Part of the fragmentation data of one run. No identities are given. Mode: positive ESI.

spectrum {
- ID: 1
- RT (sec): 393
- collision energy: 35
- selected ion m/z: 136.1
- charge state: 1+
61.0 / 3
61.9 / 4
89.0 / 100
90.0 / 37
92.1 / 3
93.0 / 2
117.9 / 4
119.1 / 19
}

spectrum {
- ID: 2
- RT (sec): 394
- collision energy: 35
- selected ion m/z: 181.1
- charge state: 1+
61.0 / 6
62.0 / 38
136.0 / 51
137.0 / 100
163.2 / 4
164.2 / 3
}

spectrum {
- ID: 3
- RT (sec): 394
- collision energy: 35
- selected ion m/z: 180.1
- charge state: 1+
60.9 / 11
61.9 / 27
134.1 / 2
136.0 / 100
137.0 / 39
162.1 / 4
163.1 / 6
}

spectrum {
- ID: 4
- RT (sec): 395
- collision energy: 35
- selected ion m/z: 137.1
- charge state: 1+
62.0 / 4
90.0 / 100
91.1 / 3
93.0 / 3
118.9 / 3
120.0 / 12
}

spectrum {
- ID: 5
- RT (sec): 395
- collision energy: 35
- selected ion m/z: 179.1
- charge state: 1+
61.0 / 30
61.9 / 22
119.0 / 7
132.2 / 13
133.2 / 12
135.0 / 100
136.0 / 86
151.1 / 4
161.1 / 25
162.2 / 23
}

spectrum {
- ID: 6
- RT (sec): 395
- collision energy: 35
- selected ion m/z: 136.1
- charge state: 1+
61.1 / 2
62.0 / 3
89.0 / 100
90.0 / 38
92.1 / 3
93.0 / 2
118.0 / 5
119.0 / 19
}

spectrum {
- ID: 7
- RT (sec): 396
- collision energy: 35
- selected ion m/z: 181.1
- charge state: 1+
60.9 / 6
62.0 / 35
136.0 / 49
137.0 / 100
163.1 / 3
164.2 / 3
}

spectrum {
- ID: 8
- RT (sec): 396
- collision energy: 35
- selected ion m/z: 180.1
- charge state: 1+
60.9 / 12
62.0 / 28
120.1 / 3
133.1 / 2
136.0 / 100
137.1 / 39
162.1 / 6
163.2 / 8
}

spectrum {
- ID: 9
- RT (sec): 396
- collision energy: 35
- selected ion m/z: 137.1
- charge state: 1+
62.0 / 3
90.0 / 100
90.9 / 3
93.1 / 2
118.9 / 3
120.0 / 11
}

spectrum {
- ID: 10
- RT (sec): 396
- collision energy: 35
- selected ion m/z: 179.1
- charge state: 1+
61.0 / 31
62.0 / 26
119.1 / 15
132.1 / 42
133.1 / 28
134.9 / 100
136.0 / 79
151.1 / 8
161.2 / 52
162.1 / 40
}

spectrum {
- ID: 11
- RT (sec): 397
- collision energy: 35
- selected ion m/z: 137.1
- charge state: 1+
62.0 / 6
89.0 / 28
90.0 / 100
91.0 / 5
93.1 / 3
119.0 / 11
120.0 / 11
}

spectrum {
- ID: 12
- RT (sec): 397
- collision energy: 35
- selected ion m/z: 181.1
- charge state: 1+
62.0 / 27
137.1 / 100
163.1 / 4
164.1 / 5
}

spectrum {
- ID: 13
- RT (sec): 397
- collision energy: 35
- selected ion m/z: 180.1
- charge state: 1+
60.9 / 15
62.0 / 27
120.1 / 3
133.1 / 4
134.2 / 4
136.0 / 100
137.0 / 41
162.1 / 7
163.1 / 11
}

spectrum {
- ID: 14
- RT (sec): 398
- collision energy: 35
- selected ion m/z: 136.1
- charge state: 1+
62.1 / 2
89.0 / 100
90.0 / 38
117.9 / 5
119.0 / 16
}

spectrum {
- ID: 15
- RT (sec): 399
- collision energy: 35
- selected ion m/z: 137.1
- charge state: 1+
62.0 / 5
89.0 / 27
90.0 / 100
91.0 / 4
93.0 / 3
119.0 / 9
120.1 / 12
}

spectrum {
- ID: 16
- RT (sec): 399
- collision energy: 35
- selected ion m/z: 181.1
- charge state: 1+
61.0 / 3
62.0 / 26
121.1 / 2
137.0 / 100
163.1 / 6
164.1 / 6
}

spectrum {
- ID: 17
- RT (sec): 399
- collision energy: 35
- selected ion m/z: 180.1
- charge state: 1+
61.0 / 14
62.0 / 25
120.1 / 5
133.0 / 4
134.2 / 4
136.0 / 100
137.0 / 37
162.1 / 8
163.1 / 12
}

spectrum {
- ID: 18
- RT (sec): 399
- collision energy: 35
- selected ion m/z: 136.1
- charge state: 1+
89.0 / 100
90.0 / 38
118.0 / 6
119.0 / 17
}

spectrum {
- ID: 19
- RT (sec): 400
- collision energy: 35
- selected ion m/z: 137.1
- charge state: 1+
62.1 / 4
89.1 / 29
90.0 / 100
91.1 / 5
93.1 / 3
119.0 / 9
120.0 / 10
}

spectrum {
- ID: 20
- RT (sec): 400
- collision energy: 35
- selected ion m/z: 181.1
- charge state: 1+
61.0 / 3
62.0 / 29
121.1 / 3
137.0 / 100
163.1 / 5
164.2 / 7
}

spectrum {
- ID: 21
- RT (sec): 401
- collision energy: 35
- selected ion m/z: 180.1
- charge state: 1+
61.0 / 14
62.0 / 26
119.1 / 2
120.1 / 5
133.1 / 3
134.1 / 4
136.0 / 100
137.1 / 35
162.1 / 9
163.1 / 13
}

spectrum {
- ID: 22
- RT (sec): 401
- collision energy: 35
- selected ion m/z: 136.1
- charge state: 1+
89.0 / 100
90.0 / 37
118.1 / 6
119.1 / 14
}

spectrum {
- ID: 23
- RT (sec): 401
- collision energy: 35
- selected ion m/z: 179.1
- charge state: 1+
61.0 / 41
62.0 / 34
107.1 / 13
119.1 / 22
132.2 / 25
133.1 / 25
135.1 / 100
136.0 / 94
161.0 / 71
162.2 / 62
}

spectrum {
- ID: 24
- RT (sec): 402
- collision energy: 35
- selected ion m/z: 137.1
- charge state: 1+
62.0 / 3
89.0 / 28
90.0 / 100
91.1 / 5
93.1 / 3
118.2 / 3
119.0 / 9
120.0 / 13
}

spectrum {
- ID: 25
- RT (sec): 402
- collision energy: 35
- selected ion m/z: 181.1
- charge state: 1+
61.1 / 3
61.9 / 27
121.1 / 4
135.2 / 3
137.0 / 100
163.2 / 6
164.2 / 9
}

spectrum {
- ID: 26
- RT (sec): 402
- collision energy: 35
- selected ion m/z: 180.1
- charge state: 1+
61.0 / 15
62.0 / 30
120.2 / 5
133.2 / 2
134.2 / 6
136.0 / 100
137.0 / 43
162.2 / 12
163.1 / 18
}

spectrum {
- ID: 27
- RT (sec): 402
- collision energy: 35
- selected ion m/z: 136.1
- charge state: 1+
89.0 / 100
90.0 / 39
118.0 / 5
119.0 / 14
}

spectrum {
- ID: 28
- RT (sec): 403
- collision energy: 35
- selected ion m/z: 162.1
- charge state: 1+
60.9 / 4
62.0 / 12
115.1 / 3
118.0 / 100
119.0 / 34
}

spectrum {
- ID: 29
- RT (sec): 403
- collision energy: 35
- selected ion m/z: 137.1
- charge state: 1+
61.9 / 3
89.0 / 28
90.0 / 100
91.1 / 5
93.0 / 2
119.0 / 6
120.0 / 10
}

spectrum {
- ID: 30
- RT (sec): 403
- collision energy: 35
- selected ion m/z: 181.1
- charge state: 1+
61.0 / 3
62.0 / 29
121.2 / 4
135.1 / 4
137.0 / 100
163.1 / 7
164.1 / 10
}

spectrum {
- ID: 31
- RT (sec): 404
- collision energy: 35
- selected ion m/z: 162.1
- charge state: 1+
61.0 / 4
62.0 / 12
115.3 / 3
118.0 / 100
119.0 / 36
}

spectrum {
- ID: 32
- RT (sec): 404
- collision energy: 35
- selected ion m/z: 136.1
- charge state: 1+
89.0 / 100
90.0 / 36
117.9 / 5
119.0 / 14
}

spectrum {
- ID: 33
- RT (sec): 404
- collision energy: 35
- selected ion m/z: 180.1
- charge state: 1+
60.9 / 17
62.0 / 26
120.2 / 7
134.2 / 6
136.0 / 100
137.1 / 39
162.1 / 15
163.2 / 22
}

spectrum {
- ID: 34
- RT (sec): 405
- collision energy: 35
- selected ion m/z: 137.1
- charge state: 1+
62.0 / 2
89.0 / 30
90.0 / 100
91.1 / 5
119.0 / 8
120.1 / 10
}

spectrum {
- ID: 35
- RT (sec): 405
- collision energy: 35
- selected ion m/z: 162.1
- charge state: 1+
61.0 / 4
62.1 / 12
115.1 / 4
116.1 / 3
118.0 / 100
119.1 / 37
133.0 / 3
144.1 / 4
145.1 / 2
}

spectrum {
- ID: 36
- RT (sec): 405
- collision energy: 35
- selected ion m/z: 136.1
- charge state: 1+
88.9 / 100
90.1 / 39
117.9 / 4
119.1 / 13
}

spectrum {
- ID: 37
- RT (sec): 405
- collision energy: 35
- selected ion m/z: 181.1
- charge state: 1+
61.1 / 5
62.0 / 25
121.1 / 5
135.1 / 4
137.0 / 100
163.2 / 10
164.1 / 12
}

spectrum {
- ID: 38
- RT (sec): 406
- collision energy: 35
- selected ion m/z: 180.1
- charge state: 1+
60.9 / 17
62.0 / 26
120.0 / 9
133.0 / 2
134.1 / 7
136.0 / 100
137.0 / 38
162.2 / 18
163.2 / 25
}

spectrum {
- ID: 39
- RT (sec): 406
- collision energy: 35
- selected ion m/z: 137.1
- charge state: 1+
62.0 / 2
89.0 / 28
90.0 / 100
91.0 / 4
118.0 / 2
118.9 / 7
120.0 / 10
}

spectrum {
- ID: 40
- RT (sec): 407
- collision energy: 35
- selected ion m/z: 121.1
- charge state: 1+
74.0 / 100
}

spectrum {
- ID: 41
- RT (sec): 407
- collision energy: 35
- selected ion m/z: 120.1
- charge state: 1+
73.0 / 100
74.0 / 28
102.1 / 3
}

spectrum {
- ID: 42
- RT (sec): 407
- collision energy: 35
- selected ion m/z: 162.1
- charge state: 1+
61.0 / 4
62.0 / 12
115.0 / 11
116.1 / 13
118.0 / 100
119.0 / 39
133.0 / 3
134.1 / 2
144.1 / 21
145.2 / 6
}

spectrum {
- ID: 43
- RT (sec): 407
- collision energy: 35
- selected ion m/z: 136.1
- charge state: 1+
89.0 / 100
90.0 / 38
118.0 / 5
119.0 / 14
}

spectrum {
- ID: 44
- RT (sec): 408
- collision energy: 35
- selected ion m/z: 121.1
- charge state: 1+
73.0 / 52
74.0 / 100
}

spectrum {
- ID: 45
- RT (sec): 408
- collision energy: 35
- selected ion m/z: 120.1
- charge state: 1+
73.0 / 100
74.0 / 25
102.0 / 2
}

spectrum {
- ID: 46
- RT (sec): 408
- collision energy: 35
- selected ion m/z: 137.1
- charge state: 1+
90.0 / 100
91.1 / 3
118.9 / 3
120.0 / 7
}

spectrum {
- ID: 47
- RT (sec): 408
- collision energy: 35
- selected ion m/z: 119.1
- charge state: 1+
72.0 / 100
73.0 / 58
75.0 / 5
90.1 / 4
101.0 / 4
102.0 / 19
}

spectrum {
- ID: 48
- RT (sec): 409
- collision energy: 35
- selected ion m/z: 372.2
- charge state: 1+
206.1 / 13
279.0 / 14
279.8 / 14
288.1 / 41
288.9 / 51
319.0 / 13
336.3 / 19
337.1 / 100
353.7 / 21
354.8 / 90
}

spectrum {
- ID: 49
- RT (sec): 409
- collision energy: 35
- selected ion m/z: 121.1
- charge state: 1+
61.0 / 3
62.0 / 3
73.0 / 53
74.0 / 100
}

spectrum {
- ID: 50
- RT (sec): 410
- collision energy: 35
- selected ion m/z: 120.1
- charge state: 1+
73.0 / 100
74.0 / 28
102.0 / 2
}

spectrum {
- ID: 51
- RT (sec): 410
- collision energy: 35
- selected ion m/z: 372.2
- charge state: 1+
205.2 / 14
279.5 / 24
287.9 / 86
288.9 / 90
301.0 / 20
319.0 / 15
335.7 / 23
337.1 / 100
354.2 / 37
355.0 / 73
}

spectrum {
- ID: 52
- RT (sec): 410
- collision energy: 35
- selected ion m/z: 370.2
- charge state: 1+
267.8 / 3
285.9 / 8
286.9 / 3
298.5 / 6
299.2 / 12
316.9 / 15
334.2 / 24
335.0 / 100
352.1 / 16
353.0 / 78
}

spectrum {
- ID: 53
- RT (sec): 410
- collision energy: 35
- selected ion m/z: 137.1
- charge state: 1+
90.0 / 100
91.1 / 3
118.9 / 4
120.0 / 7
}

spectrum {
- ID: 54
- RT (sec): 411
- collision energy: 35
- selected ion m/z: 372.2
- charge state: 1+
287.9 / 16
289.0 / 21
299.9 / 14
301.0 / 13
335.4 / 34
336.0 / 100
337.0 / 85
353.4 / 34
354.1 / 94
355.0 / 59
}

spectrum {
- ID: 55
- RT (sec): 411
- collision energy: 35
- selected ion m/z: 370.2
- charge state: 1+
168.1 / 4
267.9 / 4
285.9 / 8
298.6 / 7
299.2 / 14
317.0 / 16
334.3 / 32
335.0 / 100
352.3 / 29
353.0 / 70
}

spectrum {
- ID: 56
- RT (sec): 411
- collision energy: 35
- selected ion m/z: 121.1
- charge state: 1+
74.0 / 100
}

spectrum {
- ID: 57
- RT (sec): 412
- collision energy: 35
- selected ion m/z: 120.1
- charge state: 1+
73.0 / 100
74.0 / 27
101.9 / 3
}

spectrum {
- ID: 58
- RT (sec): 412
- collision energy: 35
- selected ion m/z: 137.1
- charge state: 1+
76.0 / 6
76.9 / 2
90.0 / 100
91.0 / 3
105.1 / 3
118.9 / 6
120.0 / 7
}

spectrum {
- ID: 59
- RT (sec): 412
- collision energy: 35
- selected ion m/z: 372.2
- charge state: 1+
288.0 / 9
289.0 / 15
299.9 / 14
301.0 / 10
318.0 / 15
335.4 / 13
336.0 / 100
336.9 / 66
353.9 / 100
355.0 / 45
}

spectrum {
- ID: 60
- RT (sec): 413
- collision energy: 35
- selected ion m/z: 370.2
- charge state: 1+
185.1 / 3
268.0 / 4
285.9 / 6
286.7 / 4
299.1 / 19
317.0 / 12
334.3 / 25
335.0 / 100
352.3 / 28
353.1 / 68
}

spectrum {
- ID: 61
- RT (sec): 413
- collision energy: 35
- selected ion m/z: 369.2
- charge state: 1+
132.1 / 3
284.8 / 5
285.9 / 5
287.0 / 8
298.0 / 19
315.8 / 16
333.2 / 10
333.9 / 100
351.1 / 8
351.9 / 79
}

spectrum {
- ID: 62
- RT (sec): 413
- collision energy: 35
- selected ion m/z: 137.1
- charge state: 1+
76.0 / 14
77.1 / 4
90.0 / 100
91.1 / 3
105.0 / 7
119.1 / 10
120.0 / 6
}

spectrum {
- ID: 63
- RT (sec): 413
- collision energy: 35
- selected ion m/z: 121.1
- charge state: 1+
74.0 / 100
103.1 / 2
}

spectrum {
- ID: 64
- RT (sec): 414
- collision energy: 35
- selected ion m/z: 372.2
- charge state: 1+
288.0 / 10
289.0 / 15
300.0 / 15
317.9 / 12
335.4 / 28
336.0 / 100
337.0 / 66
353.3 / 22
354.0 / 85
355.0 / 47
}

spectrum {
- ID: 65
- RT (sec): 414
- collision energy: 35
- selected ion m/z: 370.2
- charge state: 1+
203.2 / 5
267.8 / 5
286.0 / 7
298.9 / 24
317.0 / 13
334.4 / 35
335.1 / 100
351.6 / 5
352.4 / 22
353.1 / 81
}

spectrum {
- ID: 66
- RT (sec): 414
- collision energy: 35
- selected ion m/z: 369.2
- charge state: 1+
183.9 / 5
267.2 / 5
284.9 / 11
297.5 / 5
298.2 / 16
315.5 / 6
316.2 / 9
333.9 / 100
351.1 / 14
351.9 / 71
}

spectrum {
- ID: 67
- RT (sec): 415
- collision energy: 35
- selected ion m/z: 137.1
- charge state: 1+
76.0 / 25
77.1 / 8
90.0 / 100
91.0 / 3
105.1 / 14
119.0 / 16
120.1 / 7
}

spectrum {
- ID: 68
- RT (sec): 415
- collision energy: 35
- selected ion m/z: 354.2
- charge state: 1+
300.0 / 9
309.1 / 17
311.1 / 9
312.2 / 70
313.3 / 33
329.3 / 23
330.1 / 100
331.2 / 39
336.0 / 52
337.1 / 15
}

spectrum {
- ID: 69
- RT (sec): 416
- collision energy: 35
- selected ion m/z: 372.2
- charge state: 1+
287.9 / 14
289.0 / 20
299.9 / 14
318.0 / 13
335.2 / 16
336.0 / 100
337.0 / 71
353.3 / 19
354.0 / 92
354.9 / 44
}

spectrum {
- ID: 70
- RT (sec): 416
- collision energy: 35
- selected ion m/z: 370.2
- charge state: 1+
285.9 / 8
287.3 / 5
298.5 / 4
299.2 / 15
316.4 / 4
317.0 / 9
334.0 / 15
334.9 / 100
352.2 / 13
352.9 / 63
}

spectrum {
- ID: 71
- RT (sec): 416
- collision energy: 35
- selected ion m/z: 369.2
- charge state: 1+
284.8 / 5
286.0 / 6
287.4 / 6
298.0 / 23
316.0 / 10
332.6 / 8
333.5 / 23
334.1 / 86
351.3 / 19
352.0 / 100
}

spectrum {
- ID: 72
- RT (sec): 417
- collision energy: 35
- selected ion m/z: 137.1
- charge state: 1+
76.0 / 28
77.0 / 9
90.0 / 100
91.0 / 3
105.0 / 14
119.0 / 17
120.0 / 9
}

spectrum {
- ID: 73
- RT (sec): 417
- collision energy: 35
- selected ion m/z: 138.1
77.0 / 100
90.0 / 3
91.1 / 4
106.1 / 41
120.1 / 45
}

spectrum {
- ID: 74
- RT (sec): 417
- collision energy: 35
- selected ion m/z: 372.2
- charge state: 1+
287.9 / 13
289.1 / 20
300.1 / 14
317.9 / 14
335.2 / 12
335.9 / 100
336.9 / 79
353.4 / 24
354.0 / 88
355.0 / 55
}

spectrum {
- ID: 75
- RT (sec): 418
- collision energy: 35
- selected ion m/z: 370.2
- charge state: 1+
203.2 / 4
285.9 / 8
287.0 / 4
298.4 / 4
299.1 / 16
317.0 / 15
334.2 / 24
334.9 / 100
352.0 / 15
352.9 / 86
}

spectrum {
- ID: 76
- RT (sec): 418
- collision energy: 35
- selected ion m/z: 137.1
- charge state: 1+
76.0 / 20
77.1 / 6
89.9 / 100
91.0 / 3
105.0 / 9
119.0 / 14
120.0 / 7
}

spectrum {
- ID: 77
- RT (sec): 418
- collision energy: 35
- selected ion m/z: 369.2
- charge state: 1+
203.2 / 5
205.1 / 7
286.1 / 10
298.0 / 26
315.7 / 12
316.3 / 5
333.3 / 15
334.0 / 100
351.3 / 27
351.9 / 89
}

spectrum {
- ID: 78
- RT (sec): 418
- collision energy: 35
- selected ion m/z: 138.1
77.0 / 100
90.1 / 3
91.1 / 5
106.0 / 40
120.0 / 45
}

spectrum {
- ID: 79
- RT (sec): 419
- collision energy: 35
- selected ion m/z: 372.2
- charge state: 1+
287.9 / 11
289.0 / 12
300.0 / 15
318.0 / 14
335.4 / 26
336.1 / 100
337.0 / 69
353.2 / 20
353.9 / 91
355.0 / 44
}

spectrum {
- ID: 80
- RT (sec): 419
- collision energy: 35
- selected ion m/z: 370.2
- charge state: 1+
168.0 / 4
185.2 / 4
285.8 / 6
298.4 / 6
299.1 / 16
316.9 / 14
334.3 / 28
335.0 / 100
352.2 / 20
353.0 / 71
}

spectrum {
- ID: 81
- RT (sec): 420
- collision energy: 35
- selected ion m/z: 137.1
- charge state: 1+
76.0 / 12
77.0 / 4
90.0 / 100
91.0 / 3
105.1 / 6
113.5 / 4
119.0 / 9
120.0 / 7
}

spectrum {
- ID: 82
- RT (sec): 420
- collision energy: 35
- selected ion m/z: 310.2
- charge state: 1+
127.0 / 35
144.1 / 7
218.9 / 8
227.9 / 16
228.9 / 19
248.9 / 5
249.8 / 6
294.2 / 33
295.0 / 100
302.9 / 58
}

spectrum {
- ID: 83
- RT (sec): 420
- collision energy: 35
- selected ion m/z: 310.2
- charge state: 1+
126.1 / 6
127.1 / 19
190.2 / 4
218.0 / 6
218.7 / 5
226.8 / 12
227.9 / 14
293.2 / 34
294.0 / 100
301.9 / 77
}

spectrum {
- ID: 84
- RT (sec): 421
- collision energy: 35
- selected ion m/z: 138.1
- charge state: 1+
75.9 / 6
77.0 / 15
90.0 / 100
91.1 / 4
106.1 / 6
113.5 / 12
118.4 / 3
119.1 / 8
120.0 / 13
138.1 / 4
}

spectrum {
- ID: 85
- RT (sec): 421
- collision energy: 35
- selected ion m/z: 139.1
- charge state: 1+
76.9 / 14
90.0 / 8
92.1 / 19
93.0 / 6
95.0 / 31
111.2 / 8
115.2 / 4
121.0 / 80
122.1 / 10
139.1 / 100
}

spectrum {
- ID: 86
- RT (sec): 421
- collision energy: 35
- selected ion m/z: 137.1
76.0 / 6
77.1 / 2
90.0 / 100
91.0 / 2
105.0 / 3
113.4 / 7
119.0 / 6
120.0 / 6
}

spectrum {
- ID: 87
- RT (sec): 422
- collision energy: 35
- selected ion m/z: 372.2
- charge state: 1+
206.2 / 12
259.0 / 18
287.6 / 15
288.4 / 54
301.1 / 18
319.0 / 11
336.1 / 25
336.9 / 100
354.1 / 29
355.0 / 82
}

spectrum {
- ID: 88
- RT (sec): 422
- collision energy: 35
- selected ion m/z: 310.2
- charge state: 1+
127.1 / 28
176.1 / 6
218.8 / 6
227.9 / 8
228.9 / 12
293.6 / 9
294.4 / 32
295.0 / 100
302.6 / 36
303.2 / 13
}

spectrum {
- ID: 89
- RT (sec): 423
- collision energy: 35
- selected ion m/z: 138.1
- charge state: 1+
76.0 / 6
77.1 / 12
90.0 / 100
91.0 / 6
106.1 / 5
118.9 / 9
120.0 / 18
121.1 / 4
126.3 / 3
138.0 / 18
}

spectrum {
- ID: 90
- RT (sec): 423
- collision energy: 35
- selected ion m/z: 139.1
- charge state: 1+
77.0 / 3
90.1 / 4
92.1 / 5
93.2 / 7
95.2 / 39
117.9 / 2
118.6 / 6
121.1 / 36
122.1 / 3
139.1 / 100
}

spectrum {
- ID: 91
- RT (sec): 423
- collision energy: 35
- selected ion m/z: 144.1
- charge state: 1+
84.9 / 15
97.1 / 40
98.1 / 98
99.1 / 94
112.1 / 17
116.2 / 23
126.0 / 100
127.1 / 28
134.7 / 11
144.2 / 12
}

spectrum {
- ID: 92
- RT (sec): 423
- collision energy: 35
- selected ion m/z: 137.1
76.0 / 4
90.0 / 100
91.1 / 2
113.5 / 5
118.9 / 6
120.1 / 7
}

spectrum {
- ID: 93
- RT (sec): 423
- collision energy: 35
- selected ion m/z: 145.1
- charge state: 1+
74.0 / 24
98.1 / 41
99.2 / 18
100.1 / 54
101.1 / 27
102.1 / 9
124.6 / 13
127.1 / 100
128.1 / 44
145.1 / 13
}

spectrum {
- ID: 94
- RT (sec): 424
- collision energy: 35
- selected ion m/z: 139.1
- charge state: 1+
78.9 / 3
91.9 / 11
93.0 / 29
93.9 / 2
95.1 / 47
117.0 / 6
121.0 / 21
122.1 / 4
139.2 / 100
}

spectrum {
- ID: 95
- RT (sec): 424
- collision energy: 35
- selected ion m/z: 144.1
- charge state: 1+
73.1 / 11
85.0 / 23
97.0 / 96
98.2 / 96
99.1 / 100
100.1 / 39
115.1 / 22
126.0 / 78
127.1 / 24
144.2 / 15
}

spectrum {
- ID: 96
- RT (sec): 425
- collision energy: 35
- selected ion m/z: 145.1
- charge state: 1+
98.0 / 59
100.0 / 100
101.2 / 12
116.1 / 22
117.1 / 25
124.6 / 13
127.0 / 58
128.2 / 23
133.6 / 21
145.1 / 20
}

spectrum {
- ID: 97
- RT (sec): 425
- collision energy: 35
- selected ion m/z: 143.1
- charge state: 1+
85.2 / 9
96.0 / 43
97.1 / 77
98.2 / 54
99.2 / 15
100.0 / 21
102.0 / 71
115.2 / 13
125.1 / 100
143.1 / 18
}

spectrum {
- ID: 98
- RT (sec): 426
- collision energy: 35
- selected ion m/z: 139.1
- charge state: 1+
93.1 / 25
95.0 / 24
111.3 / 9
118.2 / 2
121.1 / 7
139.1 / 100
}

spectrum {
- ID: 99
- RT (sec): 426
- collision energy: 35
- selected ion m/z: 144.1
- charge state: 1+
82.7 / 7
84.5 / 9
97.1 / 76
98.0 / 70
99.0 / 77
100.0 / 50
112.8 / 24
114.8 / 10
126.1 / 100
144.2 / 36
}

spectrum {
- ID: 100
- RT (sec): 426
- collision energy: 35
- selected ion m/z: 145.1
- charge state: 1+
98.1 / 80
99.2 / 26
100.1 / 100
102.0 / 18
116.1 / 34
124.6 / 18
127.0 / 72
128.4 / 40
133.1 / 10
145.2 / 26
}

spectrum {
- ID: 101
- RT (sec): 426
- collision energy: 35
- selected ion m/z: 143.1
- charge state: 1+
96.0 / 33
97.1 / 51
98.0 / 39
99.0 / 26
101.8 / 49
107.1 / 19
114.1 / 17
122.6 / 9
125.1 / 100
142.9 / 13
}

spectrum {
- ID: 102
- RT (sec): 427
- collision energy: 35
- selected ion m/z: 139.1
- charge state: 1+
82.9 / 4
92.9 / 5
95.0 / 10
118.0 / 2
121.2 / 24
139.1 / 100
}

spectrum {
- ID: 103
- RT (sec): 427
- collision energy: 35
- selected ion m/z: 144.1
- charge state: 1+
84.9 / 11
97.1 / 79
98.2 / 58
99.0 / 67
100.0 / 42
115.0 / 11
116.0 / 23
123.5 / 30
125.9 / 100
144.1 / 66
}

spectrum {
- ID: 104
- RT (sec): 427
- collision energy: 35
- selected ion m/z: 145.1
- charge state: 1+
98.0 / 64
99.2 / 22
100.1 / 100
101.0 / 26
116.1 / 45
124.5 / 21
127.2 / 87
128.0 / 27
133.6 / 57
145.1 / 82
}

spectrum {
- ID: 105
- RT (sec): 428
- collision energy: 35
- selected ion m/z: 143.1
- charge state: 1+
83.2 / 11
96.2 / 30
97.1 / 41
98.1 / 60
99.1 / 48
101.9 / 57
122.6 / 14
125.0 / 100
131.0 / 12
143.2 / 16
}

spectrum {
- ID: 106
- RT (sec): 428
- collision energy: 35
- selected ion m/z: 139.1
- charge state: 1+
78.2 / 5
83.0 / 2
89.9 / 1
92.0 / 4
93.0 / 21
94.9 / 8
111.1 / 2
118.1 / 7
121.0 / 13
139.1 / 100
}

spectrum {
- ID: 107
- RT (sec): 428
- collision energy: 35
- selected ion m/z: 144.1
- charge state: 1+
84.9 / 21
97.0 / 64
97.9 / 87
99.0 / 61
100.2 / 35
115.1 / 22
116.2 / 27
126.1 / 100
127.2 / 28
132.6 / 23
}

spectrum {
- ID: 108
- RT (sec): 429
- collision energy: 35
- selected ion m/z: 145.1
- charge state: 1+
98.1 / 74
99.1 / 35
100.1 / 96
101.1 / 26
102.1 / 25
113.8 / 28
115.8 / 56
127.1 / 100
133.3 / 23
145.1 / 25
}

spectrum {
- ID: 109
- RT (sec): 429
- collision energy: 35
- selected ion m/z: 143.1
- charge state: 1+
96.1 / 41
97.0 / 62
98.1 / 51
99.0 / 34
100.0 / 16
102.0 / 50
115.0 / 13
125.0 / 100
126.0 / 15
143.1 / 12
}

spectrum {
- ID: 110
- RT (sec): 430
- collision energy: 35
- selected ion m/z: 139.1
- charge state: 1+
82.9 / 4
93.1 / 19
94.9 / 23
97.1 / 3
111.0 / 3
118.0 / 16
121.2 / 5
122.1 / 3
126.7 / 13
139.1 / 100
}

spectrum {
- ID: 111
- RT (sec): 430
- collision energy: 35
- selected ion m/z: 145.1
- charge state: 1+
85.0 / 33
98.1 / 67
100.1 / 82
101.0 / 27
102.1 / 32
116.1 / 48
116.9 / 35
127.0 / 100
128.1 / 46
145.2 / 28
}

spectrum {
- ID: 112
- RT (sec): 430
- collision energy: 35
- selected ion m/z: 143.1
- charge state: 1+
96.1 / 7
97.0 / 100
98.2 / 28
99.1 / 14
101.0 / 11
101.8 / 23
107.2 / 9
114.9 / 22
125.0 / 75
126.1 / 6
}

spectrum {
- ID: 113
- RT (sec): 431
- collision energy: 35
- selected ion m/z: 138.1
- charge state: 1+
77.0 / 7
90.0 / 100
91.1 / 6
106.1 / 5
117.3 / 14
118.0 / 10
118.9 / 7
120.1 / 13
126.9 / 8
138.0 / 28
}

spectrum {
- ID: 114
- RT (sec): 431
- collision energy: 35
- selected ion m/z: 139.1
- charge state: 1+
92.1 / 10
93.0 / 23
95.0 / 34
111.1 / 5
118.1 / 30
121.0 / 34
122.2 / 26
124.8 / 4
127.0 / 32
139.1 / 100
}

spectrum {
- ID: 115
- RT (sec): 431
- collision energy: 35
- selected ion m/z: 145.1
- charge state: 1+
58.0 / 39
84.1 / 47
85.1 / 84
99.1 / 76
100.1 / 74
101.0 / 77
116.2 / 61
117.1 / 60
127.0 / 100
128.0 / 46
}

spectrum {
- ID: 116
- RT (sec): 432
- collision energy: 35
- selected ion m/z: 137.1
90.0 / 100
91.0 / 3
118.9 / 4
120.0 / 7
}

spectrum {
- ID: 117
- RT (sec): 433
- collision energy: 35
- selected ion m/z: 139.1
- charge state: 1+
90.1 / 5
92.1 / 19
92.9 / 6
95.1 / 30
103.1 / 9
118.0 / 50
120.9 / 79
122.0 / 74
126.9 / 51
139.1 / 100
}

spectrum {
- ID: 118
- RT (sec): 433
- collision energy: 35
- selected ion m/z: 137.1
90.0 / 100
91.0 / 3
118.9 / 6
120.0 / 8
}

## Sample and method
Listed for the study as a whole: Medicago truncatula, blank sample
Instrument: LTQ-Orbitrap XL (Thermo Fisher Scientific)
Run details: cultivar: Jemalong A17; treatment: 13C-labeled; organism: Medicago truncatula
Data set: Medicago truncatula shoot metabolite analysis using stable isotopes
